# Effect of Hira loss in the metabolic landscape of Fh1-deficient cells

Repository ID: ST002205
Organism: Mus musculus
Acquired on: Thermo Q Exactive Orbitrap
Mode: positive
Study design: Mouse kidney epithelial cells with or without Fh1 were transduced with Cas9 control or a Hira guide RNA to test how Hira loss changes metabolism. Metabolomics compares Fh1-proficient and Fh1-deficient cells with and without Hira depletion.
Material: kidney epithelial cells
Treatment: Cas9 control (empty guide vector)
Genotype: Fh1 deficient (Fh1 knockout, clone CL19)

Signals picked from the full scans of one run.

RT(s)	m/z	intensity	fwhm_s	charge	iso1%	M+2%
449	79.672	2.8e5	8	-	-	-
449	78.785	2.4e5	13	-	-	-
449	419.551	2.4e5	10	-	-	-
449	339.047	2.3e5	12	-	-	-
449	181.037	2.0e5	14	-	-	-
450	391.053	9.2e5	21	-	-	-
450	658.065	6.3e5	22	-	-	-
450	179.040	5.8e5	23	-	-	-
450	445.053	3.0e5	13	-	-	-
450	664.056	2.9e5	14	-	-	-
450	723.050	2.0e5	20	-	-	-
452	90.091	1.4e6	10	-	-	-
452	450.047	5.9e5	23	-	-	-
452	177.043	5.4e5	24	-	-	-
452	135.066	3.7e5	16	-	-	-
452	199.108	3.6e5	24	-	-	-
452	220.118	3.4e5	16	-	-	-
452	611.052	2.0e5	17	-	-	-
453	74.096	7.3e5	13	-	-	-
453	130.050	5.4e5	24	-	-	-
453	131.047	5.3e5	14	-	-	-
453	144.065	4.8e5	49	-	-	-
453	127.050	2.5e5	24	-	-	-
454	183.086	1.9e6	6	1	9	-
454	304.086	1.6e6	6	-	-	-
454	287.059	7.5e5	6	-	-	-
454	166.086	6.0e5	65	-	-	-
454	154.050	5.7e5	17	-	-	-
454	165.076	4.8e5	7	-	-	-
454	303.090	4.1e5	5	-	-	-
454	129.054	3.8e5	9	-	-	-
454	147.065	3.2e5	6	-	-	-
454	308.091	3.0e5	6	-	-	-
454	166.053	2.5e5	8	-	-	-
454	111.044	2.0e5	7	-	-	-
455	212.081	1.1e6	10	-	-	-
455	141.066	9.6e5	35	-	-	-
455	309.041	4.9e5	8	-	-	-
455	390.177	4.8e5	8	-	-	-
455	373.150	3.5e5	10	-	-	-
